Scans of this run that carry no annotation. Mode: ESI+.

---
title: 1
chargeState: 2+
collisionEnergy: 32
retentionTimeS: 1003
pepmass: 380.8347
Mz: [89.9700]
intensity: [100]

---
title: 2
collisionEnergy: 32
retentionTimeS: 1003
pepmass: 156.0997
Mz: [128.0683,124.9296,142.9403,92.9033,104.9485,156.1012,127.0610,75.9355,106.9648,115.0146,109.9652,122.9137,107.9440,110.9575,59.9407,110.9147,93.9462,111.0660,108.9416,91.9038,140.9255,123.9311,142.0259,108.9596,92.9485,91.9671,127.0368,83.0495]
intensity: [100,93,75,66,44,39,27,21,21,19,16,16,14,13,13,13,12,11,11,10,9,7,7,6,6,6,5,5]

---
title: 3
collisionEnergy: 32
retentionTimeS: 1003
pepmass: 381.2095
Mz: [381.2973,381.0689]
intensity: [100,1]

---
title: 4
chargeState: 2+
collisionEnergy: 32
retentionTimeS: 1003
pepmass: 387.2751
Mz: [433.2480,95.0859,57.0701,71.0858,434.2480,341.3070,85.1013,241.0231,489.2682,109.1011,415.2328,342.2005,83.0858,416.2353,81.0699,507.2868,254.1431,97.1015,490.2798,67.0546,267.2678,247.0448,342.3083,208.9954,123.1171,341.2155,111.1165,166.9867]
intensity: [100,84,74,67,60,56,55,41,40,39,37,33,32,30,30,29,29,27,23,22,22,21,21,20,20,19,19,19]

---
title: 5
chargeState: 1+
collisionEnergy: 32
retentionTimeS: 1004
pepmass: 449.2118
Mz: [182.9510,381.2953,417.2353,164.9833,341.3069,361.2077,90.9767,343.1975]
intensity: [100,14,9,9,9,9,8,7]

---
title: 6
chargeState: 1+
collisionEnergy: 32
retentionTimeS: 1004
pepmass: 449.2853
Mz: [182.9508,381.3006,341.3049,90.9766,164.9852,417.2318,361.2069,343.1964,80.9477]
intensity: [100,12,11,9,9,8,7,5,5]

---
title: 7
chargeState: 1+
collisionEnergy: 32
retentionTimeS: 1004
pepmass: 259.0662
Mz: [245.0509,215.0402,185.0296,197.0286,167.0196,218.8700,219.8749,227.0499,201.0255,82.9452,80.9480,183.0149,170.1185]
intensity: [100,96,31,13,11,11,10,10,8,7,7,6,4]

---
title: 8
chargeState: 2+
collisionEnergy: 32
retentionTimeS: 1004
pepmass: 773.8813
Mz: [598.8932,633.5807,439.9175,757.8620,916.8328,599.8961,758.8692,584.9039,612.8887,596.9003,440.9192,917.8291,184.0747,771.8638,743.8673,405.8785,755.8716,1075.8051,435.9200,437.9299,453.9280,582.8777,914.8389,594.8959,915.8743,613.9059,307.8013,397.8968]
intensity: [100,48,46,38,31,27,24,21,19,17,15,15,14,14,14,12,10,9,9,9,8,8,8,8,8,7,7,7]

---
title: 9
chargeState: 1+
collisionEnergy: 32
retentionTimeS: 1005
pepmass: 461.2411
Mz: [194.9799,341.3041,166.9849,415.2377,150.9902,134.9594,233.0326,247.0474,148.9755,189.0056,237.1157,173.0112,80.9480,341.2108,205.0018,176.9682,203.0203,199.0270,209.0804,443.2342,195.0692,181.0513,174.9887,71.0858,219.0126,82.9446,170.9957,185.0094]
intensity: [100,82,55,35,31,25,22,22,17,16,16,16,12,10,10,10,9,9,8,8,8,8,7,7,7,7,7,6]

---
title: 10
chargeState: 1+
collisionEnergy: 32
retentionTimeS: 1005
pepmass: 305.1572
Mz: [305.1581,220.8839,218.8680,202.8735,219.8743,201.8656,290.9618,203.8797,67.9349,234.8998,242.9041,51.9402,216.8903,221.8839,84.9377,230.8688,277.8508,217.8593,272.9508,276.8513,232.8848,102.9482,294.9584]
intensity: [100,31,27,21,10,9,8,7,7,6,4,4,4,3,3,3,3,2,2,2,2,1,1]

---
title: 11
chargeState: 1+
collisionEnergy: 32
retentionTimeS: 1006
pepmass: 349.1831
Mz: [349.1830,272.9822,139.0159,200.8784,302.9465,320.9555,80.9482,216.8741,218.8885,82.9444,215.7552]
intensity: [100,8,3,3,2,2,2,2,2,1,1]

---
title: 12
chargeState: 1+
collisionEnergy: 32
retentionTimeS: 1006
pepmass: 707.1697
Mz: [707.1719,80.9482,184.0749,68.9036,300.6992,65.0348,312.6884]
intensity: [100,4,3,2,2,2,2]

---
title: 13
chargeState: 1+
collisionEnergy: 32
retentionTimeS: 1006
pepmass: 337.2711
Mz: [218.8674,220.8843,202.8736,290.9622,308.9791,219.8729,308.8906,258.8634,67.9351,203.8794,242.9053,201.8667,216.8857,80.9482,322.9126,272.9497,320.9532,291.9631,234.8999,208.8830,335.1644,230.8686,276.9437,309.9770,82.9450,200.8557,51.9405,217.8598]
intensity: [100,63,61,52,49,25,22,19,18,16,16,15,13,11,11,11,10,10,10,9,9,8,8,8,7,7,7,6]

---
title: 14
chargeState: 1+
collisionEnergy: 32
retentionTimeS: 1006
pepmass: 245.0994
Mz: [245.0978,198.9698,201.0246,231.0379,218.8683,220.8854,105.0333,151.9223,202.8736,213.1109,203.8814,184.9514,216.9820,102.9488,212.9848,84.9377,57.0706,226.9649,152.9294,62.0607,213.0300,217.0303,183.0137,71.0853,222.8853,166.9928,208.9598,219.8724]
intensity: [100,28,27,24,24,18,15,12,11,11,10,10,9,7,6,6,6,5,5,5,5,5,4,4,4,4,4,4]

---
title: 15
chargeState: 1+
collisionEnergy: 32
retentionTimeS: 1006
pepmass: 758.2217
Mz: [299.0623,184.0740,73.0468,359.0300,149.0453,167.0557,225.0430,239.0960,281.0487,429.0922,598.8958,355.0712,439.9174,91.0577,503.1073,415.0386,221.0864,344.9773,285.0080,203.8822,594.9039,303.8067,291.8072,302.7959,435.9241,405.8747,191.8811,307.8019]
intensity: [100,45,40,37,31,27,25,24,22,20,19,19,18,16,15,14,13,13,12,11,11,10,8,8,8,8,7,7]

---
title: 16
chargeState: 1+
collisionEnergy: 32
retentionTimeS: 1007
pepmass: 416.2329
Mz: [91.0549,360.2094,80.9482,342.1947,378.2184,86.0042]
intensity: [100,65,55,53,42,26]

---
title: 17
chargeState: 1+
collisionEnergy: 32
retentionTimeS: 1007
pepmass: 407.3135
Mz: [407.3144,136.9727,182.9780,80.9478,164.9689]
intensity: [100,7,4,3,1]

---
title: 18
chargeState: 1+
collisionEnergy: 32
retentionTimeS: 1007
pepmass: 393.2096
Mz: [393.2082,80.9477,347.1927,329.1816,149.0613,82.9451,346.9402,155.0477,323.1431]
intensity: [100,6,6,4,3,2,2,2,2]

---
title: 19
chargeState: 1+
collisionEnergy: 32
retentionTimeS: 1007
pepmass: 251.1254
Mz: [98.9843,173.0109,161.0108,219.0152,99.0798,143.0006,116.9859,191.0239,57.9351,158.9956,174.9893,132.9796,191.1059,80.0365,85.0653]
intensity: [100,91,64,36,25,20,16,13,13,12,11,9,8,8,8]

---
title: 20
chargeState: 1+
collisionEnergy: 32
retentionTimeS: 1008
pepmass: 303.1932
Mz: [303.1928,218.8919,275.8531,216.8752,274.8555,257.8419,80.9478,256.8417,200.8812,244.8919,274.9107,199.8732,271.1517,82.9449,232.8979,67.9357]
intensity: [100,73,44,44,43,39,35,26,24,22,20,20,18,16,16,15]

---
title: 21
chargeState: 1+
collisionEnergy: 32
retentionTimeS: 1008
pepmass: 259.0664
Mz: [215.0402,245.0509,185.0292,197.0311,167.0191,227.0528,218.8678,219.8765,201.0250,80.9479,183.0146,82.9447,201.8665,213.0258]
intensity: [100,90,29,14,10,10,10,10,9,8,7,6,6,5]

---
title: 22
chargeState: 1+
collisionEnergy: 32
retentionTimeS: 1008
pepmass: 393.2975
Mz: [393.3014,80.9482,347.1927,329.1812,189.0208,82.9454,266.9833,325.1448,241.1055,235.8597]
intensity: [100,4,2,2,1,1,1,1,1,1]

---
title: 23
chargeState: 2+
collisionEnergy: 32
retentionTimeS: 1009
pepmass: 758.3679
Mz: [598.8904,299.0621,184.0737,359.0281,612.9078,439.9169,429.0875,599.8889,596.9001,503.1042,355.0700,149.0452,916.8433,594.9022,281.0504,239.0954,415.0368,167.0549,225.0431,917.8554,453.9253,435.9229,405.8736,584.8994,344.9762,221.0849,307.8032,613.9023]
intensity: [100,92,55,43,35,33,31,30,29,27,26,26,25,24,21,21,19,19,17,16,15,15,15,14,12,11,11,11]

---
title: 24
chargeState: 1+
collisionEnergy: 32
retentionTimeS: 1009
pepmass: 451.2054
Mz: [184.9490,191.1048,80.9474,302.8079,120.0404]
intensity: [100,86,74,46,36]

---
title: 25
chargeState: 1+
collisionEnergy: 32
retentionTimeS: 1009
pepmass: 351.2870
Mz: [322.9566,304.9431,202.8738,218.8680,220.8842,80.9481,274.9809,219.8703,203.8761,323.9545,258.8636,84.9378,305.9469,234.8995,201.8657,67.9352,286.9334,230.8673,340.9647,272.9818,221.8829,51.9403,336.9663,216.8934,302.7934,276.8751,200.8541,139.0159]
intensity: [100,79,74,73,70,20,19,18,16,16,15,13,13,11,10,10,10,9,9,9,8,7,7,7,7,6,6,6]

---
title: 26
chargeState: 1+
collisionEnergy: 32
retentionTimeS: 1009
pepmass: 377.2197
Mz: [296.9533,316.9630,349.4077,313.1668,80.9477,346.9171,202.8743,220.8828,278.9436,314.9609,331.1792,348.4074,189.0052,310.9684,82.9450,173.0112,298.9415,304.8112,218.8704,203.8810]
intensity: [100,61,57,53,52,46,45,40,40,38,38,36,36,33,33,33,30,26,24,24]

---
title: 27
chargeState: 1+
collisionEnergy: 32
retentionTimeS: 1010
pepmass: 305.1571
Mz: [305.1579,220.8837,218.8684,202.8732,219.8747,290.9613,203.8788,67.9350,201.8654,234.8981,51.9402,242.9051,216.8879,221.8849,277.8518,84.9376,217.8603,276.8531,230.8675,102.9477,232.8836,259.8431,272.9524]
intensity: [100,36,26,18,9,9,8,8,7,6,4,4,3,3,3,2,2,2,2,2,2,2,1]

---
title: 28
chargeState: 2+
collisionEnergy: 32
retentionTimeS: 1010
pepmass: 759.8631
Mz: [598.8912,184.0735,439.9146,599.8918,757.8641,299.0620,600.8888,405.8731,435.9160,453.9304,920.8279,596.8928,440.9184,584.8978,301.0605,397.9031,291.8049,612.8958,300.0662,359.0319,149.0453,307.8017,538.8713,597.8921,921.8191,361.0274,437.9207,124.9990]
intensity: [100,91,40,40,21,16,14,12,12,12,10,10,10,9,9,8,8,8,7,7,6,6,6,6,6,6,5,5]

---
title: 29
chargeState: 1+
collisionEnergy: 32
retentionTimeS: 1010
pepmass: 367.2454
Mz: [367.2487,80.9474,338.9291,191.0022,82.9439,215.0371,187.0090,176.9833,256.2462]
intensity: [100,15,13,9,6,5,5,5,4]

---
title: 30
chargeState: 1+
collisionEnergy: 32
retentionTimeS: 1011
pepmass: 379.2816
Mz: [379.2854,80.9478,333.1716,347.1667,351.1860]
intensity: [100,16,12,12,8]

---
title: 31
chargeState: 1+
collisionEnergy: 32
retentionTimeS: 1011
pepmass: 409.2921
Mz: [80.9481,177.7236,140.1765,73.7458]
intensity: [100,33,27,22]

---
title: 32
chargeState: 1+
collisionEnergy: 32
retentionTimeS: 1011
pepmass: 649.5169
Mz: [649.5205,80.9474,600.0696]
intensity: [100,2,2]

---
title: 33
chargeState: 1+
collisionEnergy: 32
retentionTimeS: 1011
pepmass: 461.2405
Mz: [194.9799,341.3107,80.9480,166.9859,415.2312,302.7796,173.0089,281.9494,69.0696,82.9442]
intensity: [100,68,68,67,50,48,39,35,34,30]

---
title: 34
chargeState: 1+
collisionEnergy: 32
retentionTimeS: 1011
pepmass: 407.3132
Mz: [80.9478,103.0947,128.8513]
intensity: [100,37,37]

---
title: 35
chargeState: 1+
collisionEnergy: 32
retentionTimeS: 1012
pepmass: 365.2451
Mz: [336.9315,365.2500,218.8688,202.8743,318.9198,220.8846,80.9477,337.9350,219.8707,203.8767,302.8154,158.9633,82.9449,200.8563]
intensity: [100,75,56,28,23,20,16,12,8,7,5,5,5,4]

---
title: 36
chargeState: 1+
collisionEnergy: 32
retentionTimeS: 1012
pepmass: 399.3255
Mz: [80.9483,353.3209,174.9913,282.2801,57.0704,116.0716,63.0783,95.0858,121.1029,241.2019]
intensity: [100,87,50,45,44,44,43,43,39,32]

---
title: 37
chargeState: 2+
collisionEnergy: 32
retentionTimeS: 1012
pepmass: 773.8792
Mz: [633.5825,598.8911,439.9171,757.8707,184.0741,599.8851,758.8622,916.8281,584.8963,596.8936,612.8994,917.8225,771.8506,405.8769,453.9244,437.9189,413.2647,743.8842,594.8943,902.8166,302.7970,414.2654,600.8768,435.9214,755.8382,423.8758,585.9032,440.9221]
intensity: [100,85,44,37,29,26,23,22,17,16,16,14,12,11,11,10,10,10,10,9,8,8,8,8,7,7,7,7]

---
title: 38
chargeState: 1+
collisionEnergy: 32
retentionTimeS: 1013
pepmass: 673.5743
Mz: [673.5805,121.9617,104.6252]
intensity: [100,4,4]

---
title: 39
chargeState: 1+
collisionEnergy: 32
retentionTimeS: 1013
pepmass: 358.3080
Mz: [358.3061,269.2471,80.9472,82.9447,163.0645]
intensity: [100,48,42,20,13]

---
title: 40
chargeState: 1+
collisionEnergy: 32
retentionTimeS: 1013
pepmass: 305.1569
Mz: [305.1579,220.8839,218.8684,202.8734,290.9644,219.8753,67.9351,201.8658,203.8812,234.8997,51.9402,242.9052,216.8879,230.8672,221.8849,84.9375,217.8605,277.8501,276.8518,102.9480,258.9322,258.8424,272.9509,185.8709,184.8632,232.8832]
intensity: [100,31,22,17,9,8,7,7,6,5,4,4,3,2,2,2,2,2,2,2,2,1,1,1,1,1]

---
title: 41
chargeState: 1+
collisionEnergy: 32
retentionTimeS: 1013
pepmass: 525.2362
Mz: [268.9590,105.0337,286.9691,381.0851,222.9540,224.9688,242.9795,196.9748,240.9643,263.0585,249.0404,145.0164,493.2096,71.0857,212.9695,159.0312,168.9799,250.9462,399.0915,57.0702,300.9857,194.9583,157.0161]
intensity: [100,50,31,26,20,20,18,16,16,9,8,8,6,6,6,6,6,6,5,5,5,5,4]

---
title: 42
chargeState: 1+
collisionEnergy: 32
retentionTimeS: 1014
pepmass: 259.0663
Mz: [245.0509,215.0402,185.0297,197.0304,219.8749,167.0187,218.8669,129.0542,227.0487,111.0450,201.0257,183.0154,201.8671,82.9448,80.9481,101.0597,213.0271,215.0872,71.0862]
intensity: [100,97,34,18,12,11,11,10,10,9,8,6,6,6,5,5,5,5,4]

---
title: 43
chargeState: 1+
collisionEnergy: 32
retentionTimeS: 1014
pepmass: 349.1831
Mz: [349.1826,272.9825,302.9460,320.9558,218.8885,216.8737,139.0157,200.8782,80.9475,82.9447,302.8029]
intensity: [100,8,3,3,2,2,2,2,2,1,1]

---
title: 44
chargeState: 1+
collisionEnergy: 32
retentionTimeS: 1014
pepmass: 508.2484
Mz: [237.0800,105.0337,80.9479,165.9739,89.0598,57.0710,139.8238,73.0293,270.0333,222.2111]
intensity: [100,41,39,25,24,17,14,14,14,14]

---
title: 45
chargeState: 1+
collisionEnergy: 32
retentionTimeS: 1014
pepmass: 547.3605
Mz: [80.9482,157.0849,302.7953,413.2660,94.0832,88.1136]
intensity: [100,97,36,31,20,19]

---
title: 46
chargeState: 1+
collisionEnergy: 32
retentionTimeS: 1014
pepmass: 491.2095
Mz: [266.9588,248.9489,80.9482,204.9592,222.9701,100.1127,379.0870,149.0247,280.9804,164.9638,220.9559]
intensity: [100,37,20,18,10,8,8,6,6,5,5]

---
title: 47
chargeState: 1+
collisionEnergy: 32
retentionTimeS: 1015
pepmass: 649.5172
Mz: [649.5187,80.9471,264.2707,282.2792]
intensity: [100,4,3,2]

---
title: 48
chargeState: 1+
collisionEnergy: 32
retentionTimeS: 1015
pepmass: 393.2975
Mz: [393.2979,281.1742]
intensity: [100,3]

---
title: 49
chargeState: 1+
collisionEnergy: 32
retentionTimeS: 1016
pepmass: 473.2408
Mz: [80.9483,220.9954,333.1231,82.9450,441.2983,202.9854,80.9384,174.9902,94.0767,136.9619]
intensity: [100,53,45,38,38,35,28,25,22,21]

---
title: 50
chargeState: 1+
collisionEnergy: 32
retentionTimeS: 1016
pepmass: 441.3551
Mz: [315.1570,80.9478,383.9986]
intensity: [100,39,14]

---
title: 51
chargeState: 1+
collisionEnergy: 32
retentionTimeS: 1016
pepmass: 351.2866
Mz: [322.9556,304.9426,220.8841,202.8734,218.8685,80.9477,274.9819,203.8765,323.9622,201.8651,258.8646,219.8730,84.9373,234.8993,216.8889,67.9352,340.9608,230.8669,272.9832,139.0159,305.9483,336.9707,221.8842,184.8620,286.9339,200.8578,51.9403,102.9477]
intensity: [100,76,68,67,67,16,16,14,14,12,12,12,11,10,10,9,9,8,8,8,8,7,7,7,6,6,6,6]

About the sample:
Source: Homo sapiens
Acquired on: Thermo Q Exactive HF-X Orbitrap
Birth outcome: Not-live birth
Clinical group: low semen quality
Material: seminal plasma
Sample: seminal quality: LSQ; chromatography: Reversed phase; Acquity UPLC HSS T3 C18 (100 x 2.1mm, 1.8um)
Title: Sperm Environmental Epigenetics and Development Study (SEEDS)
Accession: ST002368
